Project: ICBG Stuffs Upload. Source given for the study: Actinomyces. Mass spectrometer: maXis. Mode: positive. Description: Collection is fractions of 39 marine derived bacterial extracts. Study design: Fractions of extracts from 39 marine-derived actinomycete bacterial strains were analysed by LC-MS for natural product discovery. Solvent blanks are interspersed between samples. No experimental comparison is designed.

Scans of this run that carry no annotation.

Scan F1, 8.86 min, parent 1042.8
- above 50% of base peak: 227.0
- 10-50%: 94.8 133.0 159.0 173.0 228.0 231.1 283.1 294.9 299.0 362.9 363.9 377.3 379.9 430.9 498.9 566.9 583.9 640.0 665.5 686.5 702.9

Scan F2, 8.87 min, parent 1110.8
- above 50% of base peak: 227.0 362.9 430.9
- 10-50%: 45.6 60.6 159.0 202.1 217.4 227.9 257.1 294.9 363.9 371.2 465.2 498.9 566.9 596.5 634.9 663.4 747.8 836.7 1018.6

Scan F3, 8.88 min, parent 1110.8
- above 50% of base peak: 227.0 430.9 498.9
- 10-50%: 46.6 89.8 135.0 159.0 228.0 261.1 290.2 325.2 362.9 381.2 529.0 566.9 573.8 634.9 635.9 670.9 699.3 715.8 925.7

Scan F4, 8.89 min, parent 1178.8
- above 50% of base peak: 226.9 430.9
- 10-50%: 221.0 228.0 251.1 252.1 329.2 362.9 498.9 515.4 523.1 566.9 621.4 635.9 663.6 702.9 814.8 853.8 906.9 948.7 957.1 1152.6

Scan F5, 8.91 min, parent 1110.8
- above 50% of base peak: 227.0 430.9
- 10-50%: 69.9 89.2 148.2 216.9 271.0 293.4 294.9 312.6 362.9 383.2 431.0 434.9 459.2 498.9 500.9 566.9 741.9 752.4 876.8 971.8

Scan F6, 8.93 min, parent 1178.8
- above 50% of base peak: 227.0
- 10-50%: 65.2 159.0 209.6 227.0 229.4 295.0 329.9 362.8 362.9 396.6 401.3 430.9 447.9 498.9 499.1 531.3 566.9 647.4 702.3 928.9 977.8

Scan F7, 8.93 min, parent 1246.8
- above 50% of base peak: 227.0
- 10-50%: 135.0 159.0 211.1 298.9 362.9 420.2 430.9 441.8 498.9 548.5 564.3 567.0 585.5 634.4 685.4 686.4 702.9 783.8 799.2 913.1 966.1

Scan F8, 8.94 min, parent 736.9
- above 50% of base peak: 159.0 227.0
- 10-50%: 135.0 165.1 184.9 195.1 216.5 228.0 230.9 366.9 395.3 430.9 434.9 474.9 525.9 532.0 711.1 717.5 733.6 736.5 736.8 737.1

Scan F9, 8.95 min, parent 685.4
- above 50% of base peak: 685.4
- 10-50%: 48.8 108.9 159.0 193.1 217.1 277.1 321.9 384.8 402.9 437.2 441.3 458.3 483.4 485.8 553.0 608.5 661.8 683.4 683.5 683.6 685.6

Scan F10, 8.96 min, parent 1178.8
- above 50% of base peak: 227.0
- 10-50%: 53.1 86.6 167.3 181.2 183.0 294.9 301.2 319.1 362.9 411.1 430.9 431.9 488.9 498.9 515.5 521.3 524.8 566.9 802.9 845.8 901.4

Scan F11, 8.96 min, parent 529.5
- above 50% of base peak: 159.0 243.1 417.4 529.4 529.5
- 10-50%: 119.0 130.4 175.0 201.3 207.1 228.0 230.9 252.8 257.1 357.3 366.9 459.7 465.4 469.4 486.2 525.9 529.3

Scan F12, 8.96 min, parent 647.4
- above 50% of base peak: 226.9 243.9
- 10-50%: 85.0 95.7 104.9 137.1 174.9 217.1 238.1 312.9 465.3 487.3 539.5 557.0 578.5 600.6 608.8 612.4 624.8 644.7 647.4 647.5
